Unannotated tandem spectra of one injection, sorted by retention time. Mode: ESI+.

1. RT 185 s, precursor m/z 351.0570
[351.0579,1000]
[109.0655,184]
[57.0343,104]
[91.8715,93]
[103.9440,71]
[64.0528,71]

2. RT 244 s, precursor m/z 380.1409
[380.1427,1000]
[160.1133,124]
[161.1209,80]
[298.2171,74]
[118.0709,71]
[94.0209,68]
[340.3708,65]
[244.3062,64]
[277.8594,63]

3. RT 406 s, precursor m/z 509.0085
[218.0085,1000]
[216.0116,331]
[220.0064,265]
[182.0323,183]
[180.0347,92]
[340.3259,63]
[125.1017,58]
[67.0427,49]

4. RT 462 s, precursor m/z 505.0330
[218.0089,1000]
[216.0116,991]
[180.0353,291]
[182.0325,121]
[145.0664,84]
[218.0290,60]
[502.2344,55]
[108.9898,41]
[85.0337,41]

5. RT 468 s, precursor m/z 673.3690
[177.0889,1000]
[207.0997,504]
[283.1535,299]
[301.1625,85]
[186.2097,68]
[290.2944,65]
[129.1262,64]
[71.0763,63]

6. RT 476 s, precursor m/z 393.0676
[393.0687,1000]
[313.1439,119]
[121.0654,111]
[91.0547,81]
[253.1225,73]
[123.0811,38]
[60.0183,35]

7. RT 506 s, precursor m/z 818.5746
[114.0916,1000]
[142.0867,821]
[196.1337,223]
[453.3453,180]
[255.1698,134]
[86.0971,113]
[340.2625,111]
[227.1773,58]
[566.4246,51]

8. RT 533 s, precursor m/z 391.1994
[322.1297,1000]
[391.2016,219]
[279.0751,135]
[267.0754,101]
[307.1079,64]
[149.0241,49]

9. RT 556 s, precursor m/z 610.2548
[234.1472,1000]
[610.2560,314]
[348.2156,286]
[313.0237,85]

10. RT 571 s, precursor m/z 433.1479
[211.1269,1000]
[223.0293,160]
[123.0807,120]
[180.0845,111]
[127.0312,64]
[187.0525,58]
[89.0155,55]

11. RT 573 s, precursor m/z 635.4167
[134.0968,1000]
[298.1811,388]
[411.2655,258]
[270.1866,71]
[95.0857,45]

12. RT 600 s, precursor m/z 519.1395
[299.0624,1000]
[167.0558,564]
[91.0576,550]
[149.0452,288]
[281.0514,196]
[73.0472,165]
[283.0311,157]
[344.9774,146]
[114.0736,87]
[225.0434,86]
[239.0955,85]
[415.0380,80]
[359.0294,73]
[266.9997,72]

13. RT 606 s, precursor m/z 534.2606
[534.2638,1000]
[461.2351,395]
[433.2401,250]
[447.2191,140]
[519.2408,35]
[504.2465,35]
[91.8640,27]
[418.2149,26]
[461.1714,26]
[434.2490,23]
[462.2411,20]
[403.1947,18]
[446.2107,18]
[442.9132,16]

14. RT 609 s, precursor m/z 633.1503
[633.1515,1000]
[91.0577,661]
[358.0711,292]
[93.0547,184]
[374.1030,156]
[301.0608,148]
[73.0478,145]
[359.0686,145]
[114.0740,137]
[360.0674,134]
[357.0714,133]
[302.0619,132]
[225.0630,128]
[287.0088,125]

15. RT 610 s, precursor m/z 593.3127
[593.3137,1000]
[91.0576,728]
[533.2568,619]
[355.0709,432]
[285.0101,209]
[550.2610,167]
[114.0741,161]
[167.0567,151]
[303.0219,150]
[73.0477,140]
[299.0646,136]
[239.0969,131]
[463.2168,130]
[461.2318,91]

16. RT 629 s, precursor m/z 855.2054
[91.0577,1000]
[357.0694,285]
[358.0718,201]
[73.0475,200]
[93.0550,200]
[301.0616,189]
[167.0566,182]
[225.0447,171]
[356.0728,170]
[114.0741,159]
[300.0650,154]
[92.0570,117]
[355.0711,115]
[361.0302,114]

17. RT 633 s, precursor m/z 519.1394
[299.0627,1000]
[167.0557,476]
[91.0574,405]
[149.0458,199]
[281.0537,137]
[344.9792,134]
[73.0475,108]
[239.0975,98]
[283.0327,96]
[225.0456,81]
[184.8125,58]
[114.0740,58]
[359.0276,50]
[341.0235,47]

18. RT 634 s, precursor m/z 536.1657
[299.0624,1000]
[167.0559,507]
[91.0576,387]
[149.0451,155]
[281.0513,135]
[283.0312,115]
[344.9774,108]
[239.0956,106]
[415.0378,89]
[73.0472,72]
[114.0736,70]
[225.0430,62]
[359.0291,62]
[223.0644,46]

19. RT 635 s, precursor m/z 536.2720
[299.0626,1000]
[167.0559,541]
[91.0576,496]
[149.0452,172]
[283.0313,147]
[281.0515,132]
[73.0472,112]
[344.9779,107]
[225.0436,93]
[415.0380,87]
[239.0959,83]
[114.0738,72]
[359.0291,60]
[223.0643,46]

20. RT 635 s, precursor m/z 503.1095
[299.0624,1000]
[167.0558,516]
[91.0576,505]
[149.0449,267]
[281.0532,209]
[344.9801,165]
[73.0475,98]
[415.0409,93]
[239.0954,89]
[267.0010,88]
[221.0863,88]
[359.0315,76]
[283.0329,72]
[93.9435,70]

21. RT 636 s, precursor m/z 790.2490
[91.0576,1000]
[237.0800,963]
[355.0709,904]
[299.0624,841]
[359.0296,474]
[167.0558,330]
[285.0108,329]
[371.1032,292]
[429.0893,224]
[114.0736,216]
[225.0434,198]
[223.0646,197]
[73.0472,180]
[373.0809,178]

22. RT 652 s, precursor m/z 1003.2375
[91.0576,1000]
[357.0694,243]
[73.0476,226]
[299.0643,220]
[93.0548,197]
[114.0740,186]
[361.0287,173]
[355.0732,156]
[167.0562,148]
[358.0699,148]
[301.0614,146]
[356.0713,142]
[287.0106,115]
[300.0650,113]

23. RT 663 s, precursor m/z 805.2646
[237.0800,1000]
[238.0806,452]
[223.0652,127]
[88.9787,66]
[91.0574,61]
[85.9297,48]
[119.8873,48]
[82.8716,45]

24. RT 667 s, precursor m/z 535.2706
[535.2738,1000]
[142.9391,959]
[447.2203,115]
[435.2592,78]
[89.0605,70]
[507.2783,67]
[248.9739,65]
[433.2007,61]
[198.8773,56]
[202.8793,54]

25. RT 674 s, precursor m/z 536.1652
[299.0624,1000]
[167.0555,605]
[91.0575,435]
[283.0324,205]
[281.0528,175]
[73.0475,156]
[149.0459,145]
[239.0963,93]
[415.0406,93]
[344.9797,82]
[410.3431,71]
[225.0452,65]
[359.0328,62]
[221.0868,58]

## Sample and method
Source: Cyanobacteria
Mass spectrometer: Q Exactive
Study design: Extracts and fractions of a cyanobacterium (strain 2286) were analysed by LC-MS/MS on a Q Exactive to benchmark data-dependent acquisition settings. Runs include crude extract, SPE fractions, and solvent blanks.
Preparation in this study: Crude extract and SPE fractions of cyanobacterium; C18 Kinetex 100 x 2.1 mm 1.6 um column; Q Exactive positive mode data-dependent MS2 with varying top-N; 5 uL injection.
Sample: method: Q Exactive positive, data-dependent top 4
Study: Cyanobacteria 2286 metabolomics on Q Exactive
